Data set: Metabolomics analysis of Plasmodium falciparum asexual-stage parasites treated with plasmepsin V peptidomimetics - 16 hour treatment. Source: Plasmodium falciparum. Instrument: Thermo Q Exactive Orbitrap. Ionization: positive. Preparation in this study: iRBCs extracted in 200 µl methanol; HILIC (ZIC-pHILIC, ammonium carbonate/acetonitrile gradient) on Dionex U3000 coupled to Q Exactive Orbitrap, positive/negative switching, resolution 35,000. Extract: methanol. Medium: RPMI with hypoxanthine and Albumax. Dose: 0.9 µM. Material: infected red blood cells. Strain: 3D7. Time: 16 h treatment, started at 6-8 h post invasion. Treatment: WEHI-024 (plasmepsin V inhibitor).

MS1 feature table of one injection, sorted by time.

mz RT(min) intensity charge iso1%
462.348 9.20 1.0e5 2 73
213.178 9.20 4.8e4 - -
789.819 9.22 1.6e5 - -
1041.762 9.22 6.3e4 - -
1012.738 9.22 4.6e4 - -
210.133 9.23 1.2e5 - -
727.818 9.23 1.0e5 - -
131.162 9.23 9.7e4 - -
340.302 9.23 8.0e4 - -
612.836 9.23 7.1e4 - -
151.032 9.23 6.2e4 - -
885.796 9.23 5.2e4 - -
162.076 9.23 4.6e4 - -
302.564 9.23 4.4e4 - -
272.233 9.23 4.4e4 - -
1167.737 9.23 3.5e4 - -
915.791 9.25 1.0e5 - -
537.873 9.25 8.4e4 - -
696.818 9.25 5.4e4 - -
308.902 9.25 5.0e4 - -
212.116 9.25 4.8e4 - -
405.198 9.26 6.2e4 - -
1125.744 9.26 4.7e4 - -
717.830 9.26 4.6e4 - -
780.800 9.26 4.1e4 - -
800.810 9.28 2.7e5 - -
393.863 9.28 8.6e4 - -
340.191 9.28 4.3e4 - -
177.054 9.28 4.2e4 - -
969.275 9.30 4.6e4 2 85
213.123 9.30 4.1e4 - -
296.051 9.31 4.5e4 - -
874.303 9.31 4.2e4 - -
633.849 9.31 4.1e4 - -
387.248 9.31 4.0e4 - -
1053.759 9.31 3.9e4 - -
466.842 9.33 5.9e4 - -
928.760 9.34 4.3e4 - -
258.279 9.34 4.3e4 - -
1262.711 9.34 4.1e4 - -
1095.245 9.34 4.0e4 - -
916.293 9.34 3.8e4 - -
243.040 9.36 4.3e4 - -
1273.703 9.36 3.8e4 - -
854.290 9.36 3.6e4 - -
623.829 9.36 3.1e4 - -
114.066 9.38 2.1e5 - -
122.081 9.38 9.2e4 - -
128.070 9.38 3.8e4 - -
249.205 9.38 3.3e4 - -
373.233 9.39 1.9e5 - -
1136.740 9.39 1.1e5 - -
340.180 9.39 5.5e4 - -
435.332 9.39 4.1e4 - -
235.688 9.41 6.2e4 - -
156.077 9.41 4.8e4 - -
114.055 9.41 4.8e4 - -
678.151 9.41 4.0e4 - -
831.810 9.42 1.4e5 - -
343.197 9.42 5.6e4 - -
526.372 9.42 3.6e4 - -
158.117 9.46 5.5e4 - -
698.790 9.46 4.8e4 - -
1158.719 9.46 4.4e4 - -
124.087 9.46 4.0e4 - -
304.248 9.46 3.8e4 - -
633.201 9.47 6.5e4 - -
200.128 9.47 5.8e4 - -
801.813 9.47 4.5e4 - -
528.855 9.47 4.3e4 - -
832.312 9.47 4.2e4 - -
196.133 9.47 4.0e4 - -
182.154 9.47 3.7e4 - -
225.098 9.49 1.1e5 - -
171.149 9.49 9.8e4 - -
192.123 9.49 8.9e4 - -
256.059 9.49 8.4e4 - -
340.327 9.49 7.8e4 - -
227.152 9.49 5.2e4 - -
453.448 9.49 4.9e4 - -
212.056 9.49 4.9e4 - -
227.212 9.49 4.6e4 - -
1147.729 9.49 4.5e4 - -
1262.712 9.49 4.5e4 - -
717.330 9.49 3.9e4 - -
885.293 9.49 3.6e4 - -
412.795 9.49 3.5e4 - -
300.204 9.50 8.3e4 - -
612.836 9.50 7.0e4 - -
696.818 9.50 5.1e4 - -
1116.731 9.50 4.5e4 - -
310.242 9.50 4.3e4 - -
226.180 9.52 6.3e4 - -
302.564 9.52 5.3e4 - -
265.179 9.52 5.1e4 - -
665.819 9.52 4.8e4 - -
342.265 9.52 4.5e4 - -
790.320 9.52 4.4e4 - -
173.128 9.52 4.2e4 - -
638.158 9.52 4.1e4 - -
678.211 9.53 4.6e4 - -
517.865 9.53 4.4e4 - -
675.338 9.53 4.4e4 - -
374.236 9.53 3.9e4 - -
299.712 9.53 3.6e4 - -
183.065 9.53 3.1e4 - -
212.116 9.55 6.1e4 - -
173.080 9.55 5.2e4 - -
347.123 9.57 6.4e4 - -
780.800 9.58 7.3e4 - -
250.188 9.58 5.5e4 - -
530.828 9.60 5.8e4 - -
174.076 9.60 5.4e4 - -
195.065 9.60 5.2e4 - -
464.835 9.60 4.7e4 - -
435.854 9.60 4.6e4 - -
215.128 9.60 3.8e4 - -
600.403 9.60 3.5e4 - -
203.103 9.61 4.9e4 - -
221.059 9.63 1.3e5 - -
251.164 9.63 7.6e4 - -
219.097 9.63 6.7e4 - -
227.151 9.63 4.6e4 - -
164.037 9.63 4.1e4 - -
365.206 9.63 4.1e4 - -
236.073 9.65 9.0e4 - -
250.042 9.65 7.6e4 - -
327.008 9.65 5.6e4 - -
188.032 9.65 4.4e4 - -
657.168 9.65 4.2e4 - -
843.801 9.65 3.9e4 - -
349.766 9.66 1.5e5 - -
235.080 9.66 9.9e4 - -
222.112 9.66 7.2e4 - -
185.042 9.68 5.9e4 - -
343.306 9.69 8.5e4 - -
218.110 9.69 5.4e4 - -
121.084 9.69 5.1e4 - -
131.118 9.69 5.0e4 - -
326.280 9.71 4.7e4 - -
148.039 9.72 6.5e4 - -
842.341 9.72 4.9e4 - -
188.068 9.74 2.7e5 1 6
279.158 9.74 1.7e5 - -
678.210 9.74 5.4e4 - -
517.865 9.74 3.1e4 - -
223.096 9.76 1.7e5 - -
88.075 9.76 6.3e4 - -
199.169 9.76 5.6e4 - -
302.564 9.76 4.9e4 - -
245.114 9.77 4.9e4 - -
278.096 9.77 4.4e4 - -
342.264 9.77 3.8e4 - -
142.086 9.77 3.7e4 - -
835.875 9.77 3.6e4 - -
210.050 9.79 6.6e4 - -
508.846 9.79 6.3e4 - -
452.358 9.79 5.8e4 - -
592.832 9.79 4.9e4 - -
316.013 9.79 3.1e4 - -
162.022 9.82 1.4e5 - -
212.128 9.82 1.1e5 - -
139.050 9.82 1.0e5 - -
239.058 9.82 1.0e5 - -
453.277 9.82 9.0e4 - -
340.326 9.82 8.2e4 - -
703.497 9.82 6.9e4 - -
340.180 9.82 5.2e4 - -
212.055 9.82 5.1e4 - -
239.203 9.82 3.5e4 - -
159.049 9.82 3.4e4 - -
137.060 9.84 2.2e5 - -
268.190 9.84 1.7e5 - -
194.084 9.84 1.2e5 - -
212.074 9.84 1.1e5 - -
137.063 9.85 2.6e5 - -
656.167 9.85 1.1e5 - -
239.146 9.85 1.1e5 - -
615.182 9.85 1.0e5 - -
215.094 9.85 6.5e4 - -
99.091 9.85 6.5e4 - -
200.121 9.85 3.8e4 - -
295.083 9.85 3.6e4 - -
196.133 9.85 3.3e4 - -
137.034 9.87 2.8e5 - -
137.054 9.87 2.4e5 1 14
160.025 9.87 1.2e5 - -
168.076 9.87 5.6e4 - -
204.115 9.87 3.6e4 - -
100.112 9.88 1.2e5 - -
464.334 9.88 8.9e4 - -
119.035 9.90 2.4e5 - -
154.072 9.90 1.9e5 - -
110.035 9.90 3.6e4 - -
181.010 9.91 1.9e5 - -
263.168 9.91 1.3e5 - -
202.992 9.91 1.0e5 - -
200.128 9.91 7.4e4 - -
619.184 9.91 7.3e4 - -
197.078 9.91 3.4e4 - -
